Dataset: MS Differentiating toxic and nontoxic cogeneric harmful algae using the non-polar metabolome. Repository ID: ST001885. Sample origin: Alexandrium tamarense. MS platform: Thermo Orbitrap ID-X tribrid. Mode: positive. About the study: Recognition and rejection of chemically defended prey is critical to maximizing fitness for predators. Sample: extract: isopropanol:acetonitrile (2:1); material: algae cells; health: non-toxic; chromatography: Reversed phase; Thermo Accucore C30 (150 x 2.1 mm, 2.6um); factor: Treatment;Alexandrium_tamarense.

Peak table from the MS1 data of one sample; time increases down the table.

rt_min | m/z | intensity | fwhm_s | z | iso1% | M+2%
7.45 | 1421.451 | 7.6e5 | 3 | 1 | 65 | 95
7.45 | 912.729 | 6.6e5 | 4 | - | - | -
7.45 | 1424.104 | 6.2e5 | 3 | - | - | -
7.45 | 1762.401 | 5.1e5 | 3 | - | - | -
7.45 | 972.713 | 4.9e5 | 6 | - | - | -
7.45 | 712.645 | 4.5e5 | 5 | - | - | -
7.46 | 998.817 | 3.6e6 | 5 | 1 | 64 | 21
7.46 | 919.679 | 2.1e6 | 4 | - | - | -
7.46 | 958.786 | 2.0e6 | 4 | 1 | 62 | -
7.46 | 826.692 | 1.7e6 | 5 | 1 | 59 | -
7.46 | 1570.048 | 1.7e6 | 5 | - | - | -
7.46 | 1036.833 | 1.6e6 | 4 | 1 | 65 | -
7.46 | 972.802 | 1.5e6 | 3 | 1 | 92 | -
7.46 | 1050.849 | 9.0e5 | 5 | - | - | -
7.46 | 1487.200 | 6.8e5 | 4 | 1 | 86 | -
7.46 | 1792.369 | 4.7e5 | 3 | - | - | -
7.47 | 1571.993 | 6.7e5 | 6 | 1 | 75 | -
7.47 | 961.669 | 5.1e5 | 5 | 1 | 75 | -
7.47 | 982.786 | 4.9e5 | 3 | 1 | 82 | -
7.48 | 1018.786 | 3.0e6 | 4 | 1 | 83 | 24
7.48 | 1544.093 | 2.0e6 | 4 | 1 | 114 | 60
7.48 | 1570.109 | 1.1e6 | 4 | 1 | 116 | -
7.48 | 1449.173 | 9.3e5 | 4 | 1 | 79 | -
7.48 | 1409.939 | 9.2e5 | 4 | 1 | 104 | 62
7.48 | 893.663 | 6.4e5 | 4 | 1 | 73 | -
7.48 | 1866.460 | 6.2e5 | 3 | 1 | 50 | -
7.48 | 1573.120 | 5.7e5 | 2 | - | - | -
7.48 | 1106.838 | 5.6e5 | 6 | - | - | -
7.48 | 971.710 | 5.1e5 | 6 | - | - | -
7.49 | 815.547 | 3.1e6 | 3 | 1 | 46 | -
7.49 | 816.699 | 1.6e6 | 4 | - | - | -
7.49 | 970.784 | 1.5e6 | 4 | 1 | 74 | -
7.49 | 738.661 | 1.2e6 | 4 | 1 | 56 | -
7.49 | 902.652 | 8.8e5 | 3 | 1 | 72 | -
7.49 | 810.698 | 5.7e5 | 3 | 1 | 69 | -
7.49 | 1571.051 | 4.9e5 | 4 | - | - | -
7.50 | 1012.833 | 3.4e6 | 3 | 1 | 82 | 39
7.50 | 1068.802 | 2.6e6 | 4 | 1 | 74 | 36
7.50 | 1026.849 | 2.4e6 | 3 | 1 | 76 | 28
7.50 | 1076.864 | 2.3e6 | 3 | 1 | 72 | 26
7.50 | 947.710 | 2.1e6 | 6 | 1 | 83 | 27
7.50 | 884.771 | 1.4e6 | 4 | 1 | 56 | 17
7.50 | 940.797 | 1.1e6 | 3 | 1 | 63 | -
7.50 | 1431.000 | 9.1e5 | 3 | 1 | 86 | 36
7.50 | 916.668 | 6.5e5 | 3 | 1 | 82 | -
7.50 | 750.559 | 3.8e5 | 16 | - | - | -
7.51 | 997.726 | 2.6e6 | 3 | 1 | 70 | 26
7.51 | 764.677 | 1.7e6 | 3 | 1 | 59 | -
7.51 | 717.561 | 7.3e5 | 3 | - | - | -
7.51 | 1107.842 | 4.6e5 | 5 | - | - | -
7.51 | 1431.922 | 4.5e5 | 3 | 1 | 78 | -
7.51 | 834.755 | 3.7e5 | 2 | 1 | 57 | -
7.52 | 734.587 | 2.7e6 | 3 | 1 | 49 | -
7.52 | 479.393 | 1.4e6 | 8 | 1 | 16 | -
7.52 | 1591.175 | 7.0e5 | 4 | 1 | 120 | 54
7.52 | 718.564 | 5.9e5 | 2 | - | - | -
7.52 | 338.342 | 5.0e5 | 5 | - | - | -
7.53 | 894.755 | 2.5e6 | 4 | 1 | 57 | 32
7.53 | 923.854 | 8.0e5 | 3 | 1 | 70 | -
7.53 | 1407.126 | 5.9e5 | 4 | 1 | 85 | -
7.53 | 923.789 | 5.4e5 | 7 | - | - | -
7.53 | 921.774 | 4.6e5 | 3 | - | - | -
7.54 | 836.749 | 1.1e6 | 4 | 1 | 58 | 26
7.54 | 897.694 | 1.1e6 | 3 | 1 | 88 | -
7.54 | 887.653 | 4.6e5 | 3 | - | - | -
7.54 | 945.774 | 1.5e6 | 5 | 1 | 44 | -
7.54 | 1444.062 | 1.4e6 | 4 | 1 | 83 | 54
7.54 | 963.821 | 1.4e6 | 4 | 1 | 51 | -
7.54 | 976.833 | 1.4e6 | 4 | - | - | -
7.54 | 1765.429 | 1.2e6 | 3 | 1 | 137 | 81
7.54 | 944.772 | 8.5e5 | 4 | - | - | -
7.54 | 972.802 | 8.2e5 | 3 | - | - | -
7.54 | 1715.412 | 7.1e5 | 8 | 1 | 138 | -
7.54 | 1770.384 | 7.0e5 | 2 | 1 | 89 | 98
7.54 | 1720.367 | 6.1e5 | 8 | 1 | 125 | 58
7.54 | 1842.463 | 5.8e5 | 3 | 1 | 89 | -
7.54 | 1791.443 | 5.4e5 | 5 | 1 | 138 | -
7.54 | 436.342 | 3.9e5 | 7 | - | - | -
7.55 | 864.766 | 1.1e6 | 3 | 1 | 52 | -
7.55 | 1644.336 | 8.6e5 | 6 | - | - | -
7.55 | 981.774 | 8.0e5 | 6 | - | - | -
7.55 | 968.769 | 7.9e5 | 3 | - | - | -
7.55 | 939.812 | 6.6e5 | 4 | - | - | -
7.55 | 1815.444 | 6.5e5 | 3 | - | - | -
7.55 | 937.668 | 6.0e5 | 3 | 1 | 84 | 48
7.55 | 1817.452 | 5.7e5 | 2 | - | - | -
7.55 | 1495.470 | 5.6e5 | 3 | - | - | -
7.55 | 1497.468 | 5.0e5 | 3 | - | - | -
7.55 | 908.771 | 4.7e5 | 7 | 1 | 49 | -
7.55 | 1494.469 | 3.7e5 | 4 | - | - | -
7.56 | 1470.077 | 2.1e6 | 4 | 1 | 98 | 54
7.56 | 1689.397 | 1.8e6 | 3 | 1 | 142 | 91
7.56 | 1451.402 | 1.6e6 | 4 | 1 | 136 | 23
7.56 | 1694.352 | 1.1e6 | 4 | 1 | 96 | 73
7.56 | 980.770 | 6.7e5 | 6 | - | - | -
7.56 | 1501.215 | 6.0e5 | 4 | 1 | 84 | -
7.56 | 1465.418 | 4.8e5 | 4 | 1 | 141 | -
7.56 | 1538.185 | 3.8e5 | 4 | 1 | 84 | -
7.56 | 989.682 | 3.7e5 | 2 | - | - | -
7.57 | 846.755 | 1.6e6 | 3 | 1 | 69 | -
7.57 | 1290.405 | 9.3e5 | 3 | 1 | 107 | 94
7.57 | 811.622 | 8.3e5 | 3 | 1 | 33 | -
7.57 | 862.641 | 4.0e5 | 3 | - | - | -
7.57 | 1476.203 | 3.8e5 | 3 | - | - | -
7.58 | 898.786 | 3.5e6 | 4 | 1 | 48 | -
7.58 | 1563.350 | 3.0e6 | 3 | 1 | 97 | 54
7.58 | 1568.306 | 1.9e6 | 3 | 1 | 96 | 50
7.58 | 1639.380 | 1.5e6 | 4 | 1 | 106 | 62
7.58 | 955.758 | 1.5e6 | 6 | - | - | -
7.58 | 887.789 | 1.3e6 | 4 | - | - | -
7.58 | 848.734 | 1.0e6 | 4 | 1 | 71 | -
7.58 | 1645.340 | 9.4e5 | 5 | - | - | -
7.58 | 1739.413 | 8.5e5 | 4 | 1 | 131 | 93
7.58 | 545.457 | 7.3e5 | 4 | 1 | 54 | -
7.58 | 1496.469 | 5.9e5 | 6 | - | - | -
7.58 | 1745.372 | 5.9e5 | 4 | 1 | 79 | -
7.58 | 1044.801 | 5.2e5 | 6 | 1 | 70 | -
7.58 | 1109.857 | 5.0e5 | 6 | - | - | -
7.58 | 1108.854 | 3.7e5 | 13 | - | - | -
7.59 | 904.739 | 2.4e6 | 6 | 1 | 57 | 20
7.59 | 1613.366 | 2.3e6 | 3 | 1 | 129 | 73
7.59 | 1618.321 | 2.0e6 | 3 | 1 | 88 | 48
7.59 | 1094.817 | 1.6e6 | 4 | 1 | 80 | 38
7.59 | 1663.381 | 1.3e6 | 3 | 1 | 136 | -
7.59 | 828.708 | 1.3e6 | 10 | 1 | 64 | -
7.59 | 1587.351 | 1.2e6 | 3 | 1 | 89 | 79
7.59 | 896.770 | 9.3e5 | 3 | 1 | 80 | -
7.59 | 898.750 | 9.2e5 | 3 | 1 | 65 | -
7.59 | 495.441 | 8.4e5 | 3 | - | - | -
7.59 | 1668.337 | 6.3e5 | 3 | 1 | 136 | -
7.59 | 832.739 | 5.9e5 | 4 | 1 | 65 | -
7.59 | 1605.190 | 5.1e5 | 5 | 1 | 127 | 70
7.59 | 882.754 | 4.8e5 | 5 | - | - | -
7.59 | 863.635 | 4.7e5 | 5 | - | - | -
7.59 | 1592.306 | 4.4e5 | 3 | 1 | 126 | -
7.60 | 868.739 | 2.6e6 | 3 | - | - | -
7.60 | 819.648 | 1.8e6 | 4 | 1 | 55 | -
7.60 | 1637.366 | 6.5e5 | 3 | - | - | -
7.60 | 1595.005 | 5.0e5 | 6 | 1 | 107 | -
7.61 | 954.755 | 1.5e6 | 7 | - | - | -
7.61 | 861.637 | 6.3e5 | 3 | - | - | -
7.62 | 832.697 | 1.7e6 | 4 | 1 | 41 | 23
7.62 | 802.692 | 1.4e6 | 9 | 1 | 48 | -
7.62 | 1459.168 | 1.3e6 | 3 | 1 | 91 | 56
7.62 | 726.661 | 5.8e5 | 4 | 1 | 63 | -
7.62 | 1433.151 | 5.6e5 | 6 | 1 | 134 | 93
7.63 | 870.755 | 2.9e6 | 4 | - | - | -
7.63 | 994.786 | 1.8e6 | 4 | - | - | -
7.63 | 866.781 | 1.0e6 | 4 | 1 | 86 | 14
7.63 | 1672.176 | 5.3e5 | 4 | 1 | 97 | 72
7.63 | 900.744 | 5.0e5 | 3 | - | - | -
7.63 | 547.472 | 4.7e5 | 2 | - | - | -
7.63 | 901.747 | 4.7e5 | 3 | - | - | -
7.63 | 1573.216 | 3.8e5 | 5 | 1 | 120 | -
7.64 | 1767.443 | 1.3e6 | 4 | 1 | 114 | 78
7.64 | 1772.399 | 7.3e5 | 4 | 1 | 96 | -
7.64 | 1515.231 | 7.2e5 | 4 | 1 | 132 | 69
7.64 | 913.668 | 6.9e5 | 4 | 1 | 56 | -
7.64 | 934.786 | 5.1e5 | 4 | 1 | 57 | -
7.64 | 823.823 | 5.0e5 | 4 | - | - | -
7.64 | 965.682 | 4.3e5 | 3 | - | - | -
7.65 | 920.770 | 3.5e6 | 4 | 1 | 81 | -
7.65 | 948.801 | 9.4e5 | 3 | 1 | 53 | -
7.65 | 1817.460 | 8.1e5 | 3 | 1 | 110 | -
7.65 | 971.779 | 6.4e5 | 3 | - | - | -
7.65 | 736.718 | 6.1e5 | 3 | - | - | -
7.65 | 872.762 | 6.0e5 | 5 | - | - | -
7.65 | 871.737 | 4.6e5 | 4 | - | - | -
7.65 | 1026.849 | 3.3e6 | 3 | 1 | 84 | 21
7.65 | 479.392 | 1.4e6 | 10 | - | - | -
7.65 | 971.789 | 1.2e6 | 4 | - | - | -
7.65 | 1038.849 | 1.0e6 | 4 | - | - | -
7.65 | 1822.416 | 4.6e5 | 3 | 1 | 145 | -
7.65 | 764.574 | 3.6e5 | 5 | - | - | -
7.66 | 1455.032 | 1.5e6 | 4 | 1 | 90 | 43
7.66 | 1020.802 | 8.3e5 | 5 | 1 | 66 | -
7.66 | 1496.093 | 6.6e5 | 4 | 1 | 77 | -
7.67 | 1120.833 | 2.1e6 | 3 | 1 | 85 | 44
7.67 | 772.649 | 2.0e6 | 4 | 1 | 50 | 14
7.67 | 1484.093 | 9.3e5 | 4 | 1 | 74 | 34
7.67 | 1458.078 | 7.8e5 | 4 | 1 | 90 | 46
7.67 | 493.408 | 6.8e5 | 7 | - | - | -
7.67 | 413.266 | 4.7e5 | 4 | - | - | -
7.68 | 930.755 | 8.3e5 | 4 | 1 | 84 | -
7.68 | 1364.424 | 7.1e5 | 4 | 1 | 107 | -
7.68 | 1742.431 | 6.3e5 | 8 | - | - | -
7.68 | 1692.415 | 6.3e5 | 7 | - | - | -
7.68 | 1697.372 | 5.8e5 | 3 | - | - | -
7.68 | 778.692 | 5.2e5 | 3 | 1 | 55 | -
7.68 | 1747.386 | 4.3e5 | 12 | 1 | 95 | -
7.68 | 752.676 | 3.9e5 | 4 | - | - | -
7.68 | 1158.870 | 3.7e5 | 7 | - | - | -
7.69 | 844.739 | 2.8e6 | 3 | 1 | 79 | 23
7.69 | 1526.422 | 1.5e6 | 5 | 1 | 104 | 82
7.69 | 1525.421 | 9.4e5 | 4 | - | - | -
7.69 | 1473.184 | 8.5e5 | 4 | 1 | 132 | 87
7.69 | 1646.351 | 6.6e5 | 3 | 1 | 105 | 64
7.69 | 858.755 | 5.5e5 | 4 | - | - | -
7.69 | 1569.489 | 5.4e5 | 3 | 1 | 105 | -
7.69 | 837.637 | 4.2e5 | 3 | - | - | -
